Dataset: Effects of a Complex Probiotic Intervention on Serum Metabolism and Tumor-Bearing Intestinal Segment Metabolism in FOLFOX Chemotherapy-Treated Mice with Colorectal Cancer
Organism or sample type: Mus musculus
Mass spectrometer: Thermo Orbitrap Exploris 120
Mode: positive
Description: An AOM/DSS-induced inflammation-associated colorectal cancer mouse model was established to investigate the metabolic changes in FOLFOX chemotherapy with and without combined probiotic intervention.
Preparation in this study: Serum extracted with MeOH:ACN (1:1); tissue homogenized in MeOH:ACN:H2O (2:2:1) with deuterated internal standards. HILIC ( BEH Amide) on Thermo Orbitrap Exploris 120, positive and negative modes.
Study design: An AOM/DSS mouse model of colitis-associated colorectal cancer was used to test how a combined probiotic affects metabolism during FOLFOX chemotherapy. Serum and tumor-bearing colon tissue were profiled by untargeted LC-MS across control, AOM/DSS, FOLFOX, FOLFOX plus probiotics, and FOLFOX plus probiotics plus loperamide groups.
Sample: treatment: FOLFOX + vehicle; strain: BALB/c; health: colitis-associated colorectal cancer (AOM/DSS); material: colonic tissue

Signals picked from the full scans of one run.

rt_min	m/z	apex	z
1.92	237.123	8.3e5	-
1.92	1013.650	8.0e5	-
1.92	332.096	6.8e5	-
1.92	295.165	3.8e5	-
1.92	302.207	3.5e5	-
1.93	506.324	2.8e6	1
1.93	438.321	2.7e6	1
1.93	110.186	2.0e6	-
1.93	999.638	1.5e6	-
1.93	124.086	1.4e6	-
1.93	997.617	1.3e6	-
1.93	496.631	1.1e6	-
1.93	124.210	1.1e6	-
1.93	1011.628	8.4e5	1
1.93	108.629	6.8e5	-
1.93	83.379	5.7e5	-
1.93	124.084	5.0e5	-
1.93	124.337	4.3e5	-
1.93	302.232	4.1e5	-
1.94	989.651	2.0e6	-
1.94	430.352	1.6e6	-
1.94	530.359	1.6e6	-
1.94	312.216	1.5e6	-
1.94	546.330	1.2e6	-
1.94	574.317	1.1e6	-
1.94	772.385	9.6e5	-
1.94	341.305	9.5e5	-
1.94	770.371	5.7e5	-
1.94	622.431	5.2e5	-
1.94	426.284	4.7e5	-
1.94	806.569	4.6e5	-
1.94	808.583	4.1e5	-
1.94	339.289	4.1e5	-
1.94	294.080	3.5e5	-
1.95	575.124	3.0e6	-
1.95	502.290	2.8e6	1
1.95	935.606	2.6e6	1
1.95	959.607	1.7e6	-
1.95	377.145	1.6e6	-
1.95	492.308	1.1e6	-
1.95	356.243	8.4e5	-
1.95	532.280	7.5e5	-
1.95	267.134	7.4e5	-
1.95	746.374	6.4e5	-
1.95	577.124	3.4e5	-
1.96	285.083	1.5e6	-
1.96	485.235	1.4e6	-
1.96	275.142	7.3e5	-
1.96	171.055	6.7e5	-
1.96	516.248	4.3e5	-
1.96	380.131	2.5e5	-
1.96	538.386	2.2e5	-
1.97	504.342	2.4e6	1
1.97	349.096	2.4e6	1
1.97	120.102	1.7e6	-
1.97	436.282	1.4e6	-
1.97	520.316	1.3e6	-
1.97	490.291	8.1e5	-
1.97	170.117	7.6e5	-
1.97	734.409	6.7e5	-
1.97	374.290	6.6e5	-
1.97	188.128	6.5e5	-
1.97	313.273	6.5e5	-
1.97	931.576	6.1e5	-
1.97	744.355	5.3e5	-
1.97	500.274	5.0e5	-
1.97	362.207	4.3e5	-
1.97	560.336	3.9e5	-
1.97	323.039	3.0e5	-
1.97	264.108	2.6e5	-
1.97	387.261	2.5e5	-
1.97	210.110	2.5e5	-
1.98	310.201	1.1e6	-
1.98	919.614	1.0e6	-
1.98	584.371	8.8e5	-
1.98	124.039	8.6e5	-
1.98	248.168	8.3e5	-
1.98	538.320	4.9e5	-
1.98	490.326	4.3e5	-
1.98	300.217	4.1e5	-
1.98	137.040	2.9e5	-
1.98	583.255	2.8e5	-
1.98	382.147	2.6e5	-
1.98	737.580	2.6e5	-
1.98	404.143	2.5e5	-
1.99	452.277	2.8e6	1
1.99	440.278	2.2e6	1
1.99	402.321	1.3e6	-
1.99	488.311	1.2e6	-
1.99	504.285	7.2e5	-
1.99	481.274	5.8e5	-
1.99	402.206	5.0e5	-
1.99	156.132	4.8e5	-
1.99	547.305	4.5e5	-
1.99	514.231	4.5e5	-
1.99	294.090	4.5e5	-
1.99	498.257	3.7e5	-
2.01	479.229	1.1e6	1
2.01	465.317	1.1e6	-
2.01	128.143	8.6e5	-
2.01	171.149	8.4e5	-
2.01	110.071	6.8e5	-
2.01	430.316	6.0e5	-
2.01	174.102	5.0e5	-
2.01	708.395	4.1e5	-
2.01	357.117	3.4e5	-
2.01	442.262	3.2e5	-
2.01	400.306	2.6e5	-
2.01	137.071	2.2e5	-
2.02	462.296	1.8e6	1
2.02	127.098	1.7e6	-
2.02	454.328	1.6e6	1
2.02	478.269	9.6e5	-
2.02	426.261	9.0e5	-
2.02	410.290	6.9e5	1
2.02	169.061	4.7e5	-
2.02	562.291	3.9e5	-
2.02	130.159	3.1e5	-
2.02	289.150	3.0e5	-
2.03	198.062	1.7e6	-
2.03	118.032	9.7e5	-
2.03	70.029	8.5e5	-
2.03	468.279	2.5e5	-
2.03	904.590	2.2e5	-
2.04	162.066	4.0e5	-
2.04	199.001	3.8e5	-
2.04	392.022	3.7e5	-
2.04	478.317	3.4e5	-
2.04	158.012	3.3e5	-
2.04	426.299	3.1e5	-
2.04	125.071	2.8e5	-
2.04	199.999	2.6e5	-
2.04	376.047	2.5e5	-
2.04	104.992	2.4e5	-
2.05	258.108	6.1e5	-
2.05	112.058	4.9e5	-
2.05	428.301	4.5e5	-
2.05	172.083	3.9e5	-
2.05	480.331	3.2e5	-
2.05	184.144	2.5e5	-
2.06	374.290	6.0e5	-
2.06	302.207	4.9e5	-
2.06	113.046	4.2e5	-
2.06	177.066	3.7e5	-
2.06	163.073	2.6e5	-
2.07	540.366	1.6e6	1
2.07	286.201	9.9e5	1
2.07	515.262	7.5e5	-
2.07	510.306	7.2e5	1
2.07	280.069	6.4e5	-
2.07	531.236	6.0e5	-
2.07	382.259	5.0e5	-
2.07	88.051	3.7e5	-
2.07	385.343	2.5e5	-
2.07	100.112	2.4e5	-
2.08	273.048	1.6e6	1
2.08	332.218	1.2e6	1
2.08	626.391	1.1e6	1
2.08	257.074	1.1e6	-
2.08	631.346	8.7e5	1
2.08	166.086	8.7e5	-
2.08	647.320	8.6e5	1
2.08	344.243	4.9e5	-
2.08	264.095	4.7e5	-
2.08	242.114	3.3e5	-
2.08	654.421	3.0e5	-
2.08	370.174	2.5e5	-
2.08	100.039	2.2e5	-
2.09	274.201	2.1e6	1
2.09	677.376	1.4e6	1
2.09	699.358	1.3e6	1
2.09	484.273	1.2e6	1
2.09	288.192	1.1e6	-
2.09	274.274	8.1e5	1
2.09	715.331	7.3e5	1
2.09	696.480	5.4e5	-
2.09	740.505	4.7e5	-
2.09	88.087	4.4e5	-
2.09	806.570	4.0e5	1
2.09	383.327	3.6e5	-
2.09	455.258	3.3e5	-
2.09	316.186	2.8e5	-
2.09	146.092	2.7e5	-
2.09	486.344	2.5e5	-
2.09	467.349	2.4e5	-
2.09	448.252	2.4e5	-
2.09	665.363	2.3e5	-
2.11	855.539	2.6e6	1
2.11	349.096	2.6e6	1
2.11	393.225	2.4e6	1
2.11	426.285	2.3e6	1
2.11	373.274	2.0e6	1
2.11	355.263	2.0e6	1
2.11	346.197	1.9e6	1
2.11	335.222	1.2e6	1
2.11	454.353	1.2e6	1
2.11	409.199	1.1e6	1
2.11	92.735	9.1e5	-
2.11	521.359	9.0e5	-
2.11	281.149	8.7e5	1
